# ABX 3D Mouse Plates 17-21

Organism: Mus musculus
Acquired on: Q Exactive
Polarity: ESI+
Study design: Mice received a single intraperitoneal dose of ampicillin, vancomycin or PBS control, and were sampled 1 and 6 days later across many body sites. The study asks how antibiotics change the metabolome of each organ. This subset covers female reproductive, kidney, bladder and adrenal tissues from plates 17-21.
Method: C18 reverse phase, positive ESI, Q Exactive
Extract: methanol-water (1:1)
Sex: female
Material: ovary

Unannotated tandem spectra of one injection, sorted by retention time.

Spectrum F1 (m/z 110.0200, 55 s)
96.0092: 83; 90.9478: 53; 88.0043: 55; 87.0041: 999; 77.9990: 146; 72.9373: 127; 70.9421: 23; 69.9343: 95

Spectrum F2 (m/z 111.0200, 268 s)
97.0095: 484; 89.0018: 155; 88.9685: 161; 88.9523: 103; 88.0042: 999; 87.0041: 544; 77.9989: 94; 70.9581: 454; 70.9420: 340; 69.9343: 254

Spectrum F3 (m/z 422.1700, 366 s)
367.1569: 906; 349.1466: 999; 348.1412: 290; 294.8622: 69; 143.8308: 62; 122.9120: 71; 63.0212: 48

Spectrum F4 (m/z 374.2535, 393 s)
369.1962: 146; 351.1838: 999; 334.1757: 81; 333.1749: 727; 310.9044: 68; 265.1288: 66; 230.0823: 77; 181.0318: 88; 129.0544: 398; 56.9652: 50

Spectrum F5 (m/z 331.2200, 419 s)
285.8535: 320; 146.0459: 288; 91.0541: 999

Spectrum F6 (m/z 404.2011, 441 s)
363.1626: 175; 332.1740: 115; 331.1721: 999; 330.1675: 22; 328.1495: 40; 67.0547: 23

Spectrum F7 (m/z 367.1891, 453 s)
321.1568: 765; 303.1460: 999; 285.1352: 262; 189.0056: 556; 177.0059: 334; 174.9899: 608; 173.0104: 509; 158.9950: 301; 130.9999: 231; 116.9719: 314

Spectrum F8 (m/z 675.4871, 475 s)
518.1707: 49; 443.4559: 49; 395.2490: 77; 339.2210: 750; 338.2103: 94; 337.2045: 999; 321.2106: 304; 320.1965: 42; 319.1942: 838; 253.9143: 42

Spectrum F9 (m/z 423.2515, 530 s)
377.2179: 539; 359.2086: 999; 341.1997: 496; 203.0212: 345; 189.0055: 930; 187.0262: 301; 177.0053: 452; 174.9898: 852; 173.0106: 610; 158.9949: 315

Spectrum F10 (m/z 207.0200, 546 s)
184.0014: 111; 165.9908: 68; 156.9907: 29; 133.9746: 280; 116.9723: 52; 115.9641: 999; 113.9635: 26

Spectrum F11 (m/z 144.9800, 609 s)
144.9820: 41; 121.9661: 999; 120.9649: 26; 103.9555: 135; 62.9295: 197

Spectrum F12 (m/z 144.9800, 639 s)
144.9819: 37; 121.9661: 999; 103.9555: 141; 62.9294: 179

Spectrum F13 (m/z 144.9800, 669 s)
144.9822: 38; 121.9661: 999; 103.9555: 114; 62.9294: 187

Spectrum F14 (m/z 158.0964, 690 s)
158.0962: 999; 155.1155: 63; 135.9339: 67; 117.9598: 110; 90.9768: 101
